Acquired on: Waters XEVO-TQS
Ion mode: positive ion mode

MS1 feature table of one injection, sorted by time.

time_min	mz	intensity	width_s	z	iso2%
12.27	363.179	8.0e6	79	-	-
12.32	750.826	9.1e6	63	-	-
12.32	537.101	7.6e6	35	-	-
12.38	331.555	1.3e7	130	-	-
12.43	536.589	8.7e6	28	-	-
12.43	760.299	8.7e6	25	-	-
12.43	612.441	8.2e6	22	-	-
12.43	571.347	7.9e6	41	-	-
12.48	430.521	9.7e6	25	-	-
12.48	388.976	8.9e6	82	-	-
12.48	612.505	8.0e6	32	-	-
12.53	363.435	9.1e6	35	-	-
12.59	536.909	1.2e7	60	-	-
12.59	388.912	1.1e7	35	-	-
12.59	267.794	1.0e7	82	-	-
12.59	536.525	9.2e6	54	-	-
12.59	751.210	9.1e6	54	-	-
12.59	751.082	8.0e6	76	-	-
12.64	687.139	9.3e6	76	-	-
12.64	571.091	9.2e6	79	-	-
12.64	389.553	7.6e6	38	-	-
12.64	536.845	7.4e6	38	-	-
12.69	430.073	9.4e6	44	-	-
12.69	751.146	8.4e6	47	-	-
12.75	750.762	8.9e6	47	-	-
12.75	335.204	8.5e6	54	-	-
12.80	686.691	8.6e6	130	-	-
12.80	751.338	7.1e6	25	-	-
12.85	516.874	8.7e6	35	-	-
12.85	326.690	7.4e6	41	-	-
12.85	363.114	6.8e6	32	-	-
12.96	542.798	7.3e6	22	-	-
13.01	750.954	8.7e6	44	-	-
13.01	687.075	7.1e6	16	-	-
13.06	335.268	9.9e6	28	-	-
13.06	363.050	8.2e6	41	-	-
13.17	536.397	8.5e6	35	-	-
13.22	571.475	8.6e6	13	-	-
13.27	569.875	9.1e6	51	-	-
13.27	686.435	8.4e6	51	-	-
13.33	686.499	9.0e6	70	-	-
13.33	430.009	8.6e6	22	-	-
13.38	571.411	8.0e6	32	-	-
13.43	686.563	9.0e6	32	-	-
13.43	334.948	8.6e6	32	-	-
13.43	759.979	8.2e6	22	-	-
13.59	362.986	1.0e7	111	-	-
13.59	305.692	8.8e6	28	-	-
13.64	570.963	7.9e6	22	-	-
13.69	686.307	9.1e6	60	-	-
13.69	362.922	9.0e6	177	-	-
13.69	686.755	8.1e6	47	-	-
13.80	759.467	7.8e6	32	-	-
13.80	542.734	7.2e6	28	-	-
13.80	430.521	7.0e6	13	-	-
13.85	408.245	8.9e6	66	-	-
13.85	402.676	8.8e6	95	-	-
13.91	141.866	8.9e6	51	-	-
13.91	759.915	8.2e6	13	-	-
13.91	430.073	7.9e6	41	-	-
13.96	389.489	7.9e6	44	-	-
14.01	141.994	9.8e6	57	-	-
14.01	142.122	9.5e6	54	-	-
14.01	389.104	9.2e6	25	-	-
14.06	123.875	8.4e6	28	-	-
14.06	571.155	7.6e6	25	-	-
14.06	199.101	7.0e6	32	-	-
14.12	363.114	7.7e6	57	-	-
14.12	141.802	7.5e6	38	-	-
14.17	686.947	9.1e6	60	-	-
14.17	570.899	8.8e6	98	-	-
14.17	759.787	8.5e6	92	-	-
14.17	123.939	8.4e6	41	-	-
14.17	759.851	8.1e6	28	-	-
14.22	142.058	9.4e6	82	-	-
14.22	138.792	8.1e6	47	-	-
14.22	124.195	7.2e6	25	-	-
14.27	124.131	8.3e6	38	-	-
14.38	139.113	9.9e6	57	-	-
14.38	570.963	8.5e6	38	-	-
14.49	363.050	8.4e6	41	-	-
14.49	124.003	7.7e6	32	-	-
14.54	686.307	8.5e6	28	-	-
14.54	335.268	8.2e6	13	-	-
14.64	389.489	7.8e6	22	-	-
